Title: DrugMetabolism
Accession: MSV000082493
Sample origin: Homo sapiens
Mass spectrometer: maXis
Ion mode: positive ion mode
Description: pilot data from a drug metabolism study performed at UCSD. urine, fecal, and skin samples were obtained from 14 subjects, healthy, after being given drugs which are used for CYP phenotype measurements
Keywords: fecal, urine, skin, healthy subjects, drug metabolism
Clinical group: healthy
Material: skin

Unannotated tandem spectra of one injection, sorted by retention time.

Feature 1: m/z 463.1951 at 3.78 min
463.193 999
461.254 102
347.113 31
460.221 27
107.083 22
461.216 22
267.168 17
460.329 16
259.150 16
309.150 15
416.162 15
310.162 14
169.099 13
237.104 13

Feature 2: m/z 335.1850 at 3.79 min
335.185 999
333.202 286
333.164 261
333.131 180
151.105 132
185.102 109
291.195 109
149.093 107
279.236 95
135.089 90
260.132 90
280.234 87
205.066 84
215.141 84

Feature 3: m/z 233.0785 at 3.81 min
233.079 999
218.074 44
188.070 40
150.057 35
209.066 35
222.113 34
175.156 32
199.096 28
206.117 25
210.099 24
225.091 24
188.985 23
191.126 23
218.095 22

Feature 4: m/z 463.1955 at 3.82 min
463.193 999
461.288 145
461.246 137
460.330 56
341.157 46
243.082 36
249.101 35
443.294 30
217.124 29
220.074 26
233.070 24
209.162 24
232.104 24
235.131 24

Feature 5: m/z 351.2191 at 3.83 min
351.215 999
349.198 357
139.111 55
283.040 55
323.192 52
334.205 52
231.124 49
186.033 45
123.095 44
192.066 42
219.114 42
331.182 42
348.652 42
203.112 41

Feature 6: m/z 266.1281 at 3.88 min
249.147 999
154.001 869
182.036 782
163.076 738
244.132 565
182.000 536
249.190 521
250.127 521
83.044 492
126.006 492
262.069 492
161.136 478
264.193 478
246.105 463

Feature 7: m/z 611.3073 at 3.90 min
609.324 999
609.260 244
549.234 190
597.343 169
365.147 165
209.115 162
409.271 162
143.096 155
553.281 147
557.304 140
608.363 140
521.319 126
376.182 119
399.076 115

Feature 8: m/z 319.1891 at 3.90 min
319.188 999
264.085 113
181.098 90
273.190 90
181.064 81
163.148 79
317.209 73
95.086 68
297.115 68
215.122 66
195.089 64
183.132 62
245.076 62
259.092 60

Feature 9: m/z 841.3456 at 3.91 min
841.344 999
781.322 151
721.298 88
782.323 68
661.292 32
783.318 28
838.503 27
839.420 22
601.260 20
339.197 19
549.341 19
181.093 18
257.151 18
455.012 18

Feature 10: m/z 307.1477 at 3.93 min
263.080 999
245.069 638
305.172 439
125.092 361
307.150 344
231.054 250
227.129 228
227.054 222
170.130 216
151.077 211
256.113 211
229.112 205
230.121 205
179.077 194

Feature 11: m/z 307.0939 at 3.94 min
307.093 999
263.079 195
245.064 149
305.161 96
249.184 75
249.150 71
125.094 61
165.048 61
227.057 56
207.096 54
244.806 54
262.190 52
81.064 49
180.064 49

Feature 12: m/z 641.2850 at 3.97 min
641.283 999
453.184 264
227.128 209
639.331 154
245.070 80
454.186 71
471.192 64
455.230 50
639.381 50
455.194 45
227.060 41
435.158 41
638.339 40
501.273 39

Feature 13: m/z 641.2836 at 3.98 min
641.286 999
639.335 192
227.127 186
453.179 186
639.378 117
471.191 87
245.070 79
638.337 75
415.157 73
638.374 70
345.196 68
400.238 61
295.187 56
639.207 55

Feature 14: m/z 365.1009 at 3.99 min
365.100 999
180.990 119
363.218 83
363.181 54
311.126 39
255.061 31
243.103 26
183.116 22
347.233 22
293.108 20
139.106 19
163.112 15
149.073 15
270.141 15

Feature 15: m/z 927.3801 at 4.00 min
927.384 999
867.359 131
807.338 61
868.381 40
365.209 30
747.328 22
869.363 21
748.318 20
421.214 18
808.365 18
885.943 18
305.190 17
923.467 17
569.297 16

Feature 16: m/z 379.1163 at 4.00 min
379.116 999
377.205 340
377.233 290
321.162 115
360.179 112
318.132 102
333.203 99
349.216 99
228.139 96
359.225 96
371.684 96
135.112 92
167.108 92
275.097 92

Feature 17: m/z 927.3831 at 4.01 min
927.382 999
867.363 101
868.367 63
807.338 50
747.309 25
925.376 20
869.368 20
425.238 19
627.275 19
567.263 18
687.306 18
438.201 15
808.356 15
305.188 14

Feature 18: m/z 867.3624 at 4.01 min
867.363 999
447.211 83
807.323 83
437.193 78
453.161 74
714.827 74
747.364 66
865.754 53
865.311 51
305.189 50
511.277 50
748.325 50
809.338 49
179.090 47

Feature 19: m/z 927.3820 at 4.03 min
927.383 999
867.362 159
807.342 62
868.363 41
808.342 27
365.215 24
747.326 22
305.183 21
688.306 19
869.366 19
627.283 18
568.259 18
567.255 18
366.208 17

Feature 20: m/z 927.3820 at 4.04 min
927.382 999
867.357 127
868.368 65
747.324 44
808.342 40
807.342 37
687.295 32
869.371 23
365.211 18
627.278 17
373.170 14
129.076 13
925.495 12
499.276 12

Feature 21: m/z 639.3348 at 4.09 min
639.333 999
637.342 139
637.404 129
335.223 119
636.313 99
637.307 81
636.365 71
145.097 70
329.202 68
437.210 66
452.228 59
227.126 57
171.098 56
444.347 56

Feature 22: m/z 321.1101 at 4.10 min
321.112 999
319.188 133
138.044 94
289.094 94
85.055 91
319.147 86
219.034 81
161.056 78
95.081 73
201.127 73
249.045 70
276.043 70
218.086 68
308.132 65

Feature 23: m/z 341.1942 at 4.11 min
341.194 999
163.074 312
339.253 283
151.108 156
339.110 146
269.142 93
105.031 88
293.086 76
285.127 74
311.063 74
289.200 72
281.251 61
107.096 59
332.140 59

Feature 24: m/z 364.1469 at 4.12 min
341.129 999
237.110 781
153.126 655
163.073 624
136.920 577
307.214 546
309.145 531
359.135 531
216.997 515
257.192 515
243.164 500
194.125 468
306.218 453
340.064 453

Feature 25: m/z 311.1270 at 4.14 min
311.126 999
249.219 351
142.936 278
155.106 189
137.092 156
277.213 156
141.126 128
137.134 126
151.073 124
275.196 118
293.205 97
295.236 97
248.130 93
294.204 87

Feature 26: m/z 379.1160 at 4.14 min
379.115 999
150.062 121
183.098 121
311.127 99
341.216 94
342.213 87
193.064 80
377.234 80
300.192 77
377.317 77
107.085 70
377.170 70
155.101 68
199.082 68

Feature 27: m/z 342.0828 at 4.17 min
149.058 999
283.026 944
105.030 896
239.000 165
265.015 165
342.083 152
284.029 117
285.027 109
150.062 91
340.113 81
106.034 74
212.985 69
267.017 61
182.972 58

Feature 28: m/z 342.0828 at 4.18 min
149.058 999
105.030 870
283.027 804
342.083 191
265.015 168
284.029 143
238.999 135
285.026 120
267.015 80
150.060 75
106.033 54
220.988 54
281.032 54
340.112 51

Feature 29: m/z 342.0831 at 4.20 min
149.058 999
283.026 893
105.030 694
284.029 184
265.017 175
150.060 157
239.000 156
285.025 125
163.073 110
253.212 83
106.032 73
182.976 71
281.031 70
340.109 69

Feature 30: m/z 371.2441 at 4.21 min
371.243 999
127.108 296
189.110 239
125.095 166
149.058 153
227.124 59
171.101 51
135.075 44
319.105 43
126.093 38
97.097 35
99.075 30
128.117 27
315.703 26

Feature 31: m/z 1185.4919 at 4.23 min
1185.490 999
1125.484 61
1065.455 46
1126.467 42
1005.424 24
1066.446 24
885.395 24
825.366 16
1006.422 14
946.416 13
886.382 13
1127.482 13
169.103 11
279.157 10

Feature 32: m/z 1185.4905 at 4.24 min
1185.489 999
1125.469 60
1126.480 58
1066.458 30
1065.440 28
1005.433 27
1127.477 25
945.397 16
181.106 15
765.338 12
503.281 12
743.376 12
443.265 10
687.439 10

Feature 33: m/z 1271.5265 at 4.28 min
1271.525 999
1211.501 61
1151.488 59
1212.508 30
1152.489 19
912.414 16
1091.480 16
1213.511 15
971.435 12
374.700 12
1091.429 11
1092.451 11
363.227 11
1153.476 9

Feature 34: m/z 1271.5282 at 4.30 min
1271.531 999
1211.509 75
1151.487 42
1212.523 36
1213.503 31
1091.495 28
1031.435 19
1091.446 17
791.370 15
469.271 15
1092.461 14
971.412 12
590.314 12
816.060 12

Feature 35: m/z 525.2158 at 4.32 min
525.211 999
251.126 95
523.314 87
409.125 74
305.098 69
261.107 65
125.093 49
209.153 48
235.003 45
522.338 45
389.176 45
509.699 45
269.137 44
510.350 42

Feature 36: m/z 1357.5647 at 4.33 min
1357.565 999
1297.550 65
1299.546 39
1298.517 31
1237.506 21
1300.565 18
381.266 14
1238.520 12
262.141 11
1239.541 11
1313.983 11
1355.354 11
615.326 10
1180.518 10

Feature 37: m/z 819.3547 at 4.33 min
819.354 999
817.486 257
759.336 223
815.435 183
321.161 140
815.495 131
817.413 128
433.246 120
481.253 108
699.344 108
508.285 106
521.278 103
507.325 100
816.488 100

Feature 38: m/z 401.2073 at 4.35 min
401.207 999
399.320 112
357.062 110
399.257 101
189.105 88
105.030 80
345.137 75
385.255 73
305.068 71
383.699 69
187.058 65
289.127 65
326.986 65
314.660 62

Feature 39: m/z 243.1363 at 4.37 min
243.134 999
99.072 127
230.120 86
217.130 83
227.165 80
143.035 76
122.076 73
167.036 73
175.028 73
217.069 73
217.093 73
239.071 73
195.024 60
201.968 51

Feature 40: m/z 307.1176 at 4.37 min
291.198 999
165.089 375
193.123 251
179.105 235
109.097 168
270.192 124
185.060 110
273.183 91
245.186 88
149.057 83
161.095 83
166.088 83
302.073 83
191.000 80

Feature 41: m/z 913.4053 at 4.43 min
913.408 999
355.157 121
853.382 108
910.540 104
911.565 96
678.740 80
910.484 78
416.217 72
911.370 72
357.140 71
463.261 71
417.261 69
632.746 69
239.148 67

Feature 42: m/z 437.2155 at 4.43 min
437.213 999
435.269 600
435.233 388
407.175 211
95.087 206
421.296 206
211.090 200
109.050 194
421.321 188
281.128 183
435.309 183
94.070 171
285.073 171
329.020 171

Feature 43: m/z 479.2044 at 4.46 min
479.204 999
477.278 122
293.221 53
461.318 51
123.040 45
477.332 45
336.010 44
463.322 44
332.729 41
183.098 40
249.124 38
348.229 35
309.226 33
239.157 31

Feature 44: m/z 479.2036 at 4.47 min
479.206 999
477.276 338
163.075 130
221.196 130
362.128 124
345.232 121
407.345 118
343.185 112
207.099 105
271.109 102
286.039 99
443.324 99
467.192 99
243.177 96

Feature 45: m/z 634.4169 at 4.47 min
365.136 999
454.354 489
632.378 201
455.355 183
366.141 163
631.347 94
632.876 93
631.404 92
436.334 77
424.344 73
163.068 68
142.082 67
472.360 59
632.434 54

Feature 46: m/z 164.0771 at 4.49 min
105.030 999
164.076 443
106.033 155

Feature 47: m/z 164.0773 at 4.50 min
105.030 999
164.079 266
106.032 169
147.089 36
105.005 30
106.867 28
133.093 27

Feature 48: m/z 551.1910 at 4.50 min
149.057 999
193.085 454
150.061 129
549.357 120
548.366 107
194.088 82
549.316 52
177.111 48
133.081 45
80.049 39
548.285 38
341.101 34
385.125 29
239.191 27

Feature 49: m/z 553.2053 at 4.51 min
553.204 999
551.318 151
551.570 74
333.093 70
149.055 60
133.085 51
177.110 40
550.320 35
193.086 26
155.096 24
550.981 23
551.653 21
431.169 20
165.087 17

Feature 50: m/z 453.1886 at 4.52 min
453.189 999
435.288 38
451.302 35
155.067 27
451.261 23
267.056 20
217.102 18
313.157 18
163.134 16
451.185 16
365.237 15
353.898 14
145.129 14
189.139 14

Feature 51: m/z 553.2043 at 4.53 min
553.204 999
551.322 148
551.656 89
551.568 72
333.095 40
89.055 24
133.084 19
493.239 15
431.173 14
550.326 13
451.236 10
150.062 10
537.340 9
550.387 9

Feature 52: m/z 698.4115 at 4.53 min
698.409 999
696.421 202
399.177 150
696.757 122
133.082 77
177.108 62
144.072 54
696.069 51
690.753 46
221.138 45
89.058 44
353.180 38
695.436 38
365.132 36

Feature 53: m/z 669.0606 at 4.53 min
669.058 999
667.060 127
667.404 91
133.083 74
177.110 59
666.718 54
166.089 45
144.074 39
199.119 32
451.230 32
291.232 30
188.102 29
89.054 28
221.135 28

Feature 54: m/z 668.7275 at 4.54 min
668.726 999
667.063 142
177.112 102
133.085 81
666.722 73
89.055 62
365.139 41
221.138 39
124.078 38
144.074 37
276.158 34
367.151 34
254.141 32
451.231 32

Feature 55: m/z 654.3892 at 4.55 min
654.385 999
652.724 200
652.384 149
133.083 128
652.046 121
177.113 92
89.055 79
166.088 76
365.137 62
210.114 57
651.420 57
188.103 55
146.094 49
495.256 44

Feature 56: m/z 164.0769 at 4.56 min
105.030 999
164.077 356
106.033 137

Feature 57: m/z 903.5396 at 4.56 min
903.538 999
901.559 84
901.041 77
900.525 51
177.111 30
133.082 18
87.041 14
870.529 14
291.233 13
899.594 13
89.059 11
871.042 10
247.208 9
188.103 8

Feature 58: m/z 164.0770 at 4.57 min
105.030 999
164.077 356
106.033 124

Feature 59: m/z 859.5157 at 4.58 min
859.513 999
857.030 102
857.533 84
133.083 40
856.504 39
177.111 20
221.138 18
291.234 15
89.056 15
175.096 14
816.448 11
826.511 10
826.997 9
265.162 9

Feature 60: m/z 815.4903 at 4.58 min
815.486 999
813.004 90
813.509 85
133.084 62
177.109 42
812.473 37
291.232 27
89.055 27
247.204 17
782.985 16
221.138 15
87.040 12
199.126 12
175.094 11

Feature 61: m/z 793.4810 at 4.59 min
793.474 999
791.497 103
790.989 95
133.083 62
177.111 54
790.464 45
89.055 34
221.137 29
291.233 24
247.207 17
265.164 17
199.124 15
335.256 13
175.096 13

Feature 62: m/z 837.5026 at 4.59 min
837.500 999
835.013 114
835.516 94
133.084 45
834.494 38
177.111 35
247.204 23
291.232 22
89.055 22
804.988 20
265.162 19
188.103 15
794.439 14
804.494 13

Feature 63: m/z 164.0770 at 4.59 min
105.030 999
164.078 313
106.033 104

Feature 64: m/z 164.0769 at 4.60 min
105.030 999
164.077 378
106.033 124

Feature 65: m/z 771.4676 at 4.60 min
771.460 999
768.977 121
769.480 85
133.084 85
177.111 60
768.451 58
221.137 36
291.231 32
89.055 30
243.150 21
247.206 18
265.163 17
131.067 15
155.098 15

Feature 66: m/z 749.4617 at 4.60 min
746.961 999
133.084 779
747.468 682
177.111 647
746.439 440
221.138 425
291.233 409
89.056 358
243.151 247
199.125 237
155.098 232
265.161 203
247.204 168
175.096 128

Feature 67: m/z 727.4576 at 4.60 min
133.083 999
724.950 731
177.111 725
725.453 443
89.055 429
724.425 420
291.232 384
221.138 337
199.124 312
725.956 307
265.166 287
155.097 241
243.152 240
247.206 219

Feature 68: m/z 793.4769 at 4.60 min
793.473 999
791.494 143
790.990 116
133.083 114
790.463 68
177.111 66
89.055 49
291.234 35
221.138 30
87.038 25
373.205 22
265.163 20
760.464 19
188.104 19

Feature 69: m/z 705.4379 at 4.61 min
365.137 999
366.140 193
702.939 36
133.083 28
177.111 27
703.444 23
221.138 21

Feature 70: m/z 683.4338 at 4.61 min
133.084 999
177.111 769
221.139 572
681.429 496
89.055 480
680.931 452
291.233 436
680.402 352
155.098 333
199.125 262
87.039 225
243.151 210
247.205 202
265.165 194

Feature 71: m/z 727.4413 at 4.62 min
727.435 999
724.951 85
133.083 75
725.459 74
177.111 52
89.056 40
724.429 28
291.233 27
221.139 25
199.125 25
247.205 23
243.153 19
265.163 18
188.102 16

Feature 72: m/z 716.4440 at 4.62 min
133.083 999
89.056 676
713.913 521
713.409 493
166.090 479
177.112 453
716.441 388
291.231 386
247.205 383
210.116 311
451.232 292
144.075 276
254.143 267
333.216 264

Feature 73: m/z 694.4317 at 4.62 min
133.083 999
177.111 772
694.431 703
291.231 643
166.089 588
188.103 588
89.055 535
451.232 491
691.396 475
232.129 440
247.205 430
254.142 428
311.202 419
691.899 411

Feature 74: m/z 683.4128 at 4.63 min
683.409 999
680.930 103
681.432 67
133.084 63
177.111 53
221.138 41
89.055 37
291.232 31
680.398 25
155.098 24
199.125 22
265.163 18
243.151 16
672.422 14

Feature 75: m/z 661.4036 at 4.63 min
661.396 999
133.083 73
658.916 61
177.111 50
659.419 49
89.055 35
291.231 35
221.138 33
658.388 27
243.151 23
247.206 21
199.125 16
265.163 14
155.096 13

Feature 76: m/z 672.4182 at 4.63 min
133.083 999
89.056 774
177.111 701
188.102 565
669.386 556
210.116 529
291.234 523
311.203 523
166.088 438
672.416 406
451.230 393
221.137 349
254.143 346
669.884 334

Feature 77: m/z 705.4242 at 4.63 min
705.422 999
365.136 128
702.946 105
703.445 68
133.083 59
89.055 33
177.111 31
221.138 29
291.233 29
247.207 26
366.139 23
702.410 20
243.151 17
694.929 16

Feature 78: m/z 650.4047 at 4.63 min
133.083 999
166.089 568
291.230 565
177.111 555
232.130 527
188.101 515
89.056 487
333.216 454
144.074 434
647.371 428
210.116 391
407.206 372
451.227 365
254.145 355

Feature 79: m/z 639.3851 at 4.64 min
639.383 999
636.902 83
133.083 76
637.405 50
177.111 41
89.056 39
221.138 32
636.372 29
291.233 24
243.151 19
199.125 17
628.390 15
265.165 15
247.206 14

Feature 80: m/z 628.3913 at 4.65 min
133.083 999
89.055 862
177.111 646
188.104 593
625.355 525
166.088 504
291.232 476
144.075 410
451.231 395
254.143 374
626.358 339
625.858 338
232.132 310
628.393 292

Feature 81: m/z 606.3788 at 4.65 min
133.084 999
89.056 425
232.129 401
177.111 377
291.233 374
603.342 368
451.227 341
166.089 317
144.076 314
188.102 301
247.205 299
210.116 296
407.204 295
495.255 292

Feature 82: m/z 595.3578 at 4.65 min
595.356 999
133.083 56
177.111 46
593.378 39
592.872 38
89.054 37
592.348 36
221.138 31
199.125 24
291.230 20
155.097 17
165.089 15
243.151 15
584.365 13

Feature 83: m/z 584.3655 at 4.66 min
133.084 999
581.333 936
89.055 592
177.110 525
291.231 428
582.332 412
188.101 365
144.074 334
210.115 307
521.296 276
254.140 257
232.127 254
166.089 253
247.206 237

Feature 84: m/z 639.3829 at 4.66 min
639.383 999
177.113 65
133.083 63
636.896 54
89.055 47
637.402 35
291.232 30
636.369 29
155.098 23
144.075 19
221.139 18
247.207 13
243.145 12
254.140 12

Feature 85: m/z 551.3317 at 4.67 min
551.330 999
133.083 59
177.110 59
548.322 31
89.055 30
549.321 27
155.099 25
221.140 24
199.124 22
549.354 21
291.231 20
548.391 19
247.204 19
548.828 18

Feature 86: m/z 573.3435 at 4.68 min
573.343 999
177.111 61
570.672 45
133.083 36
571.351 29
89.054 28
188.102 25
570.869 24
199.124 23
570.846 22
155.098 22
291.232 20
247.207 20
85.097 19

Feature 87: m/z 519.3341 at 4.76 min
517.371 999
519.333 461
133.082 22

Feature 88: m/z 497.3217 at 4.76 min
497.319 999
133.083 95
89.055 64
177.110 50
327.203 28
221.137 27
494.810 26
85.096 24
494.311 24
495.384 24
102.065 21
155.098 15
199.123 15
169.194 13

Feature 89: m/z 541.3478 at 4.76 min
541.346 999
133.084 114
177.112 65
89.054 58
539.418 49
538.841 34
221.138 22
538.338 21
539.364 21
155.096 17
371.232 15
169.197 14
127.147 13
265.169 13

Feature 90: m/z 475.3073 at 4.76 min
473.345 999
475.306 457
133.083 30

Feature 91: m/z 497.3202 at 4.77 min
497.319 999
133.083 95
177.111 65
89.055 61
495.389 49
494.313 26
494.814 25
85.096 25
221.140 21
327.204 19
199.124 16
155.099 15
495.311 15
99.115 13
